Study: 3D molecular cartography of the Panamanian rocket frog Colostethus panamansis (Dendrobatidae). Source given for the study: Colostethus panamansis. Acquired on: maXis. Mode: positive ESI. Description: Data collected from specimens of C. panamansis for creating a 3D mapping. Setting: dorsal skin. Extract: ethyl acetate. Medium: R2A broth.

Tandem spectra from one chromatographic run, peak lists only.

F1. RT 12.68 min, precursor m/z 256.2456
212.127|1000
155.072|337
210.117|295
127.072|290
130.120|255
182.081|250
95.087|203
102.087|196
112.035|196
182.117|171
112.051|168
172.166|166
213.169|161
116.108|152
121.100|143
156.071|142
211.122|135
135.078|129

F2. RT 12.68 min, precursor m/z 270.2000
225.160|1000
168.102|389
226.145|229
207.151|138
167.117|124
140.108|121
126.092|84
98.061|67
230.139|50
150.092|36
112.080|36
224.164|31
193.136|29
179.120|28
140.072|26
121.099|25
195.134|23
268.155|22

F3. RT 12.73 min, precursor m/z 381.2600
336.228|1000
291.173|533
234.110|509
279.172|340
292.169|254
337.238|241
308.192|194
263.173|180
207.120|176
293.181|174
237.164|154
178.083|151
126.091|146
124.076|143
180.108|141
225.158|131
206.122|117
236.131|112

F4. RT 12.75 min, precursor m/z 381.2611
336.230|1000
291.173|610
234.111|461
112.078|274
323.146|225
126.090|199
164.107|189
292.177|188
279.170|181
225.158|179
313.220|166
263.143|125
236.132|118
182.119|116
123.044|111
193.087|111
180.105|107
379.229|100

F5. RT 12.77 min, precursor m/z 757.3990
699.487|1000
700.488|695
669.485|209
701.494|131
207.098|81
670.473|77
215.131|65
755.496|65
697.468|61
734.480|61
299.060|59
107.084|58
283.044|54
178.056|51
179.112|51
699.598|50
355.072|50
271.014|49

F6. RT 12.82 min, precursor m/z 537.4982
282.279|1000
299.305|215
281.295|157
283.280|118
254.247|69
284.292|46
461.269|40
209.079|37
245.120|35
158.984|35
370.224|34
300.308|34
335.191|33
311.227|33
108.089|32
253.104|32
382.293|30
275.134|29

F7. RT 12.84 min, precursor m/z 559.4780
109.102|1000
123.043|666
136.059|577
206.130|561
179.075|545
138.062|540
297.075|524
243.106|513
166.064|465
285.000|465
144.096|460
210.103|455
390.133|455
457.408|439
167.116|434
281.068|434
436.313|423
233.151|407

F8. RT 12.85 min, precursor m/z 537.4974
282.279|1000
283.283|231
281.294|188
299.304|132
311.305|45
300.316|44
478.261|33
147.117|30
275.205|30
177.134|29
225.109|29
222.114|28
244.107|27
195.123|25
310.310|24
509.350|24
283.029|24
299.057|23

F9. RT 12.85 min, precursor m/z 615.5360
559.518|1000
101.060|260
229.105|233
239.123|231
251.123|229
373.312|221
189.113|211
325.224|202
240.181|200
215.059|196
463.302|196
541.266|186
212.079|172
278.188|172
271.205|170
613.358|170
263.166|168
357.208|166

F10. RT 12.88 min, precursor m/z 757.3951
699.493|1000
700.489|471
669.477|406
670.470|122
355.071|90
701.492|81
287.197|78
181.081|49
755.423|45
387.221|44
511.207|43
239.083|40
163.116|40
329.165|40
241.108|40
127.092|39
145.104|38
97.100|38

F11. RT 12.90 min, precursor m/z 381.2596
291.173|1000
336.229|997
279.166|342
234.111|340
379.174|326
178.120|292
225.160|275
337.180|195
236.123|188
295.198|171
112.071|161
265.152|157
149.061|154
206.109|154
237.131|150
379.272|145
379.225|138
223.092|137

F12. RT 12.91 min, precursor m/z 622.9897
540.008|1000
477.986|319
558.010|271
393.968|224
541.012|198
475.991|167
455.987|135
289.941|94
351.960|92
411.988|89
413.992|88
352.018|82
274.938|81
125.994|79
310.308|79
559.020|77
413.969|76
323.144|75

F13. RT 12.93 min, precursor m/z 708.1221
357.067|1000
356.071|928
355.071|871
358.070|803
301.059|689
299.062|680
373.099|680
431.085|655
223.064|543
300.063|481
225.057|478
361.027|472
372.100|461
371.098|431
360.029|387
287.008|290
359.068|282
432.087|275

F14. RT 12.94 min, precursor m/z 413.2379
301.141|1000
189.016|430
302.144|199
190.020|75
123.043|60
171.013|57
147.063|47
336.231|42
382.339|36
313.326|35
101.070|33
187.145|33
294.142|32
163.116|32
411.176|32
395.167|31
269.108|30
368.251|29

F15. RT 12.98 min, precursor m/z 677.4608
590.475|1000
435.281|943
675.489|411
659.490|264
591.479|261
348.248|232
436.289|202
128.033|140
615.508|109
639.524|97
413.273|93
660.495|79
572.457|72
145.059|71
545.478|64
433.262|61
417.267|59
418.271|59

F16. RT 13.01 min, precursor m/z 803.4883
413.264|1000
301.142|197
414.268|180
801.591|91
137.059|72
415.275|71
189.011|70
237.112|56
340.159|55
800.625|55
691.528|52
263.164|51
288.147|51
310.151|49
361.297|49
744.550|49
255.114|48
669.581|48

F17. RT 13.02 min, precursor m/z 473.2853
361.197|1000
305.128|588
249.070|412
362.193|257
418.262|193
417.251|180
306.121|108
291.115|101
347.178|98
265.112|86
169.044|80
235.095|76
301.139|72
471.368|71
186.998|69
346.154|66
257.131|61
221.115|60

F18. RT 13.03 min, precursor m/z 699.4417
669.477|1000
670.482|292
427.251|188
287.195|159
457.263|123
428.262|114
286.212|97
395.261|74
312.234|62
429.082|61
671.460|58
554.449|57
671.490|56
355.073|50
697.352|49
299.062|49
697.474|44
458.267|44

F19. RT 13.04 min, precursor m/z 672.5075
308.258|1000
280.263|444
251.235|420
395.294|396
670.447|393
413.303|335
326.269|313
145.060|296
670.961|296
309.262|207
106.049|196
233.224|189
330.258|148
298.269|135
396.296|111
281.270|104
163.073|100
637.517|93

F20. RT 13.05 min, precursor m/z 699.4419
669.480|1000
427.253|485
670.484|392
287.197|206
428.258|191
554.460|124
457.260|118
667.462|115
355.075|114
671.480|104
697.329|103
120.004|89
651.476|81
697.481|80
280.264|77
697.362|77
288.204|72
286.212|55

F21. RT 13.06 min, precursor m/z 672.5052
308.258|1000
326.268|470
395.290|465
280.264|447
413.302|405
670.459|329
251.236|284
145.060|235
637.517|216
233.225|192
670.951|182
309.260|172
330.265|132
281.265|125
298.274|118
163.076|110
106.050|91
359.030|91

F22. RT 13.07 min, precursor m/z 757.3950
299.060|1000
699.487|965
700.487|487
669.479|445
359.026|391
300.059|341
355.070|339
239.095|304
503.108|231
415.040|227
167.054|224
281.051|163
429.088|163
341.018|126
225.043|124
670.487|124
504.103|121
701.496|113

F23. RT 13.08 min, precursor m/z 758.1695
299.061|1000
699.492|773
239.096|550
359.028|533
167.055|492
700.498|394
355.071|371
149.049|253
415.035|252
669.485|236
360.023|234
301.062|232
429.088|225
670.483|216
300.064|173
503.098|157
225.041|142
281.049|141

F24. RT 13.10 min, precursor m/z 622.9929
540.006|1000
477.990|484
475.997|266
558.019|232
455.990|228
413.973|204
393.985|196
457.981|166
415.975|164
269.937|156
541.004|150
331.947|146
338.345|136
287.944|130
621.424|116
416.954|110
248.915|104
329.955|100

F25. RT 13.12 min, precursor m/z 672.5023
308.258|1000
280.262|780
395.290|470
413.300|445
145.061|429
326.269|403
251.235|337
309.261|218
233.226|203
414.302|161
281.268|159
106.051|136
637.521|136
282.244|112
670.969|112
670.457|105
396.294|102
330.260|93

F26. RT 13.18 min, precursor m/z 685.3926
427.253|1000
221.118|913
309.283|882
345.143|750
253.117|724
409.305|694
413.238|688
117.092|627
485.305|561
440.206|535
209.112|525
123.042|520
149.094|510
151.051|505
496.262|485
429.088|469
604.938|469
225.043|464

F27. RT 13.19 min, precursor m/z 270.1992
225.160|1000
168.101|387
226.162|335
140.109|334
167.116|227
207.150|205
169.085|141
169.103|120
98.063|96
208.156|76
141.089|76
127.093|71
179.120|67
122.093|62
126.091|54
138.091|51
224.131|46
112.075|46

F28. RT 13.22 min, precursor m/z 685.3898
655.467|1000
552.336|942
427.259|868
553.337|782
496.264|703
608.381|609
554.327|588
225.046|559
413.233|535
308.261|527
329.153|518
381.290|514
349.271|494
664.463|494
609.413|469
665.445|465
301.287|449
440.191|440

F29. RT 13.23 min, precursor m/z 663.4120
495.267|1000
551.328|621
496.262|298
439.203|273
661.484|225
552.327|217
608.394|183
607.390|136
383.140|120
576.467|101
622.035|80
405.271|79
406.270|74
101.057|73
421.269|72
495.405|70
571.489|68
223.086|64

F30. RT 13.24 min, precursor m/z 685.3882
496.267|1000
552.335|694
497.273|522
553.337|516
664.457|491
495.268|470
665.464|396
498.274|390
237.113|386
280.258|323
413.233|319
609.403|319
608.393|312
317.169|287
327.075|281
311.142|273
440.207|266
655.460|258

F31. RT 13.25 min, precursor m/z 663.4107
495.264|1000
551.324|536
439.202|435
607.391|392
496.269|346
552.329|171
661.482|140
608.399|112
609.403|76
421.268|71
497.272|66
553.322|58
155.044|55
422.265|53
576.453|52
440.198|49
147.045|43
441.198|43

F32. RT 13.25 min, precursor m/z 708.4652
607.391|1000
495.266|893
551.326|683
663.456|635
608.391|545
552.326|300
664.452|286
496.259|222
706.510|166
705.513|112
325.166|80
356.073|77
279.104|70
137.057|63
359.062|58
496.304|57
97.103|54
665.461|54

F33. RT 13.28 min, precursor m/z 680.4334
551.327|1000
495.265|884
677.507|825
607.390|751
663.453|466
678.510|449
608.394|339
496.268|280
552.333|264
664.456|214
439.202|202
435.283|117
590.477|97
609.395|73
591.481|65
553.336|58
665.454|56
383.139|51

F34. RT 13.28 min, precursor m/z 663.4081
495.267|1000
551.327|607
439.200|324
607.383|305
496.268|254
552.331|221
608.389|140
383.140|101
497.276|70
553.329|66
405.278|56
440.208|52
661.488|36
609.399|26
576.453|25
661.421|23
495.153|22
308.112|22

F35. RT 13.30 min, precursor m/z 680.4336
551.327|1000
495.265|983
607.390|836
677.508|434
663.452|416
552.331|354
678.509|288
496.268|286
608.392|286
439.201|210
664.456|196
435.282|78
553.334|78
609.390|67
383.144|67
590.479|55
497.270|51
665.461|42

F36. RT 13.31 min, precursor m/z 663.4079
495.264|1000
551.326|511
607.388|354
496.266|315
439.205|288
552.330|200
608.390|172
440.206|92
383.138|67
497.270|52
609.394|43
441.208|40
553.332|40
363.170|23
384.145|23
327.081|22
661.473|21

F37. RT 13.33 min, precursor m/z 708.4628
551.327|1000
607.389|850
495.266|842
663.453|510
608.396|305
664.456|282
496.267|231
552.328|214
439.203|193
609.397|120
665.453|92
553.336|59
440.206|51
383.147|43
327.071|36
173.082|30
140.036|24
653.533|21

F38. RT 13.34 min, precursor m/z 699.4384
669.478|1000
427.250|392
670.486|368
287.195|161
685.427|129
457.262|121
554.454|120
395.264|82
286.214|81
308.257|81
639.304|71
637.497|69
697.475|67
355.070|64
428.253|61
288.209|56
190.088|56
608.420|54

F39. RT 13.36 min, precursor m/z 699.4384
669.478|1000
670.491|305
427.253|255
685.436|232
458.265|98
554.447|97
697.470|91
457.276|85
287.197|84
697.333|81
223.063|78
667.460|77
428.258|73
197.081|67
308.267|62
457.251|62
671.487|60
373.279|57

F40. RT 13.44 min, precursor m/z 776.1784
355.069|1000
299.061|525
359.027|477
223.064|376
356.071|311
371.101|300
285.009|293
429.087|282
300.062|230
357.066|187
225.043|160
360.029|140
373.083|126
167.055|126
372.101|117
297.082|104
281.051|101
430.093|92

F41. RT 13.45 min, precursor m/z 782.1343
357.069|1000
356.068|862
355.067|827
361.026|718
299.064|536
301.057|512
300.064|473
223.063|451
359.024|401
358.068|366
431.086|344
373.090|332
375.083|319
285.011|289
360.022|262
225.060|244
447.115|235
286.006|214

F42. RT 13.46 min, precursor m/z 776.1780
355.069|1000
299.061|627
359.028|478
223.063|303
356.071|297
371.101|282
285.008|231
429.088|226
357.066|192
360.027|171
300.062|149
225.044|141
373.081|135
167.056|122
281.051|122
372.099|122
445.116|84
297.081|78

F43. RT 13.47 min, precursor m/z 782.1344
301.061|1000
357.066|819
355.067|793
299.061|757
223.065|541
361.030|447
373.096|377
359.030|356
356.067|354
360.028|346
285.007|320
300.063|295
224.066|269
303.054|263
225.053|249
431.092|244
372.102|237
430.088|237

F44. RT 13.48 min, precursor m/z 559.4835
123.041|1000
498.282|976
515.321|921
209.083|906
285.218|866
100.077|819
177.087|803
283.132|779
557.917|779
249.116|771
227.025|732
519.180|732
333.275|709
242.284|685
181.124|677
320.122|669
387.179|661
425.277|661

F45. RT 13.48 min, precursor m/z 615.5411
559.559|1000
237.111|958
221.092|916
121.107|907
209.113|890
595.318|737
559.529|729
424.127|712
308.158|704
403.174|704
225.113|687
331.160|661
518.279|636
141.102|627
219.098|611
255.121|602
117.078|594
229.194|594

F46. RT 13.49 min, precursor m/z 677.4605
435.284|1000
590.474|534
551.325|364
495.259|346
607.384|270
675.489|238
591.471|226
663.459|216
436.280|180
659.486|155
619.505|147
496.270|126
128.032|118
266.172|114
592.481|111
348.252|109
660.495|97
572.469|91

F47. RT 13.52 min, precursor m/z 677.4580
435.280|1000
590.473|828
675.491|384
591.467|321
551.332|304
436.284|292
659.497|284
495.260|275
348.247|269
417.266|201
619.497|175
496.271|131
607.397|124
572.482|109
349.259|103
660.493|96
608.389|81
616.493|81

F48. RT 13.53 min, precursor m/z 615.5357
253.105|1000
121.066|983
235.121|925
266.180|917
613.362|900
317.106|891
314.163|858
387.362|858
307.142|817
171.160|792
213.167|783
223.056|742
177.111|733
327.169|725
99.062|717
305.284|717
222.112|708
613.529|708

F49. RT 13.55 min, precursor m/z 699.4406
669.476|1000
427.251|467
670.484|416
287.194|184
197.079|153
697.336|148
697.472|146
457.253|134
355.084|123
288.199|89
671.479|89
395.280|80
345.996|79
369.243|78
273.105|76
697.568|75
308.251|75
265.315|74

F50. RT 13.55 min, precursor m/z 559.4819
556.433|1000
557.412|687
557.485|424
221.067|377
503.410|371
341.122|360
263.117|354
485.312|340
240.099|337
260.168|337
175.121|333
265.136|333
226.043|327
101.059|323
181.087|323
237.106|313
222.107|310
515.313|303

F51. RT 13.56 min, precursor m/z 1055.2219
355.072|1000
299.058|657
239.092|445
429.089|374
240.099|342
359.032|318
356.071|270
167.054|237
357.070|221
221.087|192
225.043|179
300.062|176
360.021|172
295.100|164
504.113|158
505.114|146
374.083|143
285.023|139

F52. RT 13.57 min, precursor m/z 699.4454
669.478|1000
427.252|562
428.257|283
670.478|265
457.269|237
554.447|181
287.207|168
359.036|155
115.077|152
697.361|152
330.266|144
295.128|112
285.009|110
295.153|100
643.618|94
586.288|90
639.504|89
370.247|86

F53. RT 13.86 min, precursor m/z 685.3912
359.024|1000
429.085|643
341.016|572
655.471|563
496.267|482
360.031|479
355.067|457
193.088|450
169.050|444
233.042|437
683.519|418
239.098|415
427.260|415
619.535|405
299.062|392
363.140|367
151.069|360
196.863|357

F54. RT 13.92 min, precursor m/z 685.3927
359.028|1000
239.100|511
655.461|468
427.252|443
429.089|443
223.066|429
225.046|375
430.089|361
339.155|309
323.150|304
351.180|302
341.032|295
268.980|276
181.082|269
167.064|267
414.238|265
181.123|260
137.060|251

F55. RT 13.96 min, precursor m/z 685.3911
655.470|1000
193.086|656
656.462|601
555.485|535
361.022|498
443.249|487
239.097|484
287.195|476
360.026|465
225.044|436
429.078|429
124.085|425
597.888|414
427.248|392
626.583|385
683.359|381
359.023|377
299.049|370

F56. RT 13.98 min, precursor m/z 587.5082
316.192|1000
469.202|807
487.401|753
191.102|694
339.132|680
475.197|680
483.278|680
569.486|674
403.237|667
503.278|653
414.295|633
158.965|627
363.239|614
163.107|607
256.086|600
431.387|600
325.144|587
101.067|580

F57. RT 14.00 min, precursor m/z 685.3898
655.464|1000
103.014|421
167.057|351
656.460|314
251.030|295
147.007|286
427.241|284
359.031|274
216.920|265
175.039|263
287.159|260
244.062|237
206.896|235
256.813|235
186.992|233
308.118|233
683.631|216
379.219|214

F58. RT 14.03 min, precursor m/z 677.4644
607.391|1000
435.280|954
216.919|781
590.471|706
179.064|649
348.248|649
551.339|640
208.888|612
674.506|591
675.479|582
495.263|553
495.292|521
233.020|496
559.513|479
307.023|471
674.789|462
189.050|421
598.325|409

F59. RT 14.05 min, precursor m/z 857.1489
855.211|1000
357.071|118
356.070|109
355.073|85
362.024|84
359.029|76
300.058|73
685.473|59
216.930|57
372.099|54
237.111|50
223.038|45
184.980|43
131.007|41
226.949|41
357.129|40
345.154|39
234.091|38

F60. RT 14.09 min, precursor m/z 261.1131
164.105|1000
168.080|803
95.088|789
204.115|789
175.114|690
150.108|669
176.083|634
135.108|584
159.097|542
126.048|535
218.160|535
133.105|514
120.053|507
176.111|507
177.104|507
259.193|486
214.135|472

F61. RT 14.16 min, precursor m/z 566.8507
226.951|1000
158.965|648
310.308|240
282.276|141
283.276|71
227.959|61
377.226|36
273.194|32
281.297|31
362.918|27
310.271|27
236.922|26
479.242|26
327.340|26
228.953|25
159.967|24
293.144|24
336.182|22

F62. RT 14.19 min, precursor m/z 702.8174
226.951|1000
362.925|156
158.963|149
294.941|58
430.912|57
227.951|40
699.490|20

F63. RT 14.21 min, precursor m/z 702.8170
226.952|1000
158.964|232
362.925|153
430.914|45
227.953|39
294.940|35

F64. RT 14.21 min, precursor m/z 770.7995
226.952|1000
362.927|309
430.913|148
158.964|135
294.938|66
498.903|45
227.956|37
699.482|24

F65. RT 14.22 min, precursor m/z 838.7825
226.952|1000
362.925|395
430.913|363
158.964|120
294.937|93
498.898|80
227.955|59
566.889|56
431.915|41
634.883|24

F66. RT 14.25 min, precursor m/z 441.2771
312.180|1000
396.249|690
423.299|233
181.121|199
313.183|183
298.167|164
382.233|120
424.301|109
397.258|105
209.117|103
227.130|93
142.134|86
378.240|77
103.124|70
425.302|65
381.289|56
199.134|54
107.090|51

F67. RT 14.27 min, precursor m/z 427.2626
298.165|1000
382.232|717
381.281|509
270.169|251
383.236|207
280.154|192
195.100|186
167.107|167
107.087|162
409.279|158
185.114|132
337.210|129
327.195|124
213.115|99
336.234|99
279.172|82
210.147|71
168.114|65

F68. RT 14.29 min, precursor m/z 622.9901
540.003|1000
477.992|418
558.016|417
415.972|285
393.973|266
455.983|178
541.012|160
413.972|151
475.996|141
351.962|106
331.955|105
289.942|100
559.027|78
290.925|72
291.940|71
457.982|66
254.925|60
353.950|57

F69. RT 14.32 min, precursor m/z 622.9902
540.007|1000
477.987|378
558.015|329
393.967|249
476.000|206
455.988|149
415.974|141
331.953|117
413.979|110
289.949|105
541.007|89
351.961|84
559.025|73
291.942|68
247.931|63
478.986|62
371.971|62
269.939|60

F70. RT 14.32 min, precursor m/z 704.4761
563.500|1000
564.507|397
565.513|141
325.272|83
239.241|68
507.255|67
216.930|61
184.083|61
650.801|61
352.194|60
424.178|60
623.047|60
109.070|58
231.064|58
121.073|57
230.044|55
294.280|55
573.933|55

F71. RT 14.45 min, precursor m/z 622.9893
540.005|1000
477.989|398
558.017|356
393.969|248
455.986|235
475.993|222
415.974|188
331.955|150
413.974|137
541.008|103
351.964|101
457.983|82
289.943|72
353.952|60
287.950|60
395.964|56
478.987|52
311.945|50

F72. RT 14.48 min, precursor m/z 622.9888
540.005|1000
477.991|394
558.016|370
475.993|257
415.972|191
393.971|191
455.989|162
541.013|143
413.978|124
331.953|109
289.942|91
457.987|90
329.956|70
291.938|61
478.987|53
287.944|51
559.012|50
351.959|49

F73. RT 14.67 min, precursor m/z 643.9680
601.490|1000
259.043|915
490.271|873
194.998|816
490.439|808
588.998|780
148.006|745
140.071|681
454.919|681
407.328|674
513.326|660
347.817|631
478.498|631
565.052|631
373.885|610
409.822|610
550.303|589
508.436|581

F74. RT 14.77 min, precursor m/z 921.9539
644.016|1000
769.895|934
786.450|926
207.098|810
801.165|810
381.195|736
442.461|736
351.916|686
531.632|686
651.973|678
302.137|669
691.539|669
197.081|661
730.444|620
785.503|620
811.746|620
386.189|612
286.920|603
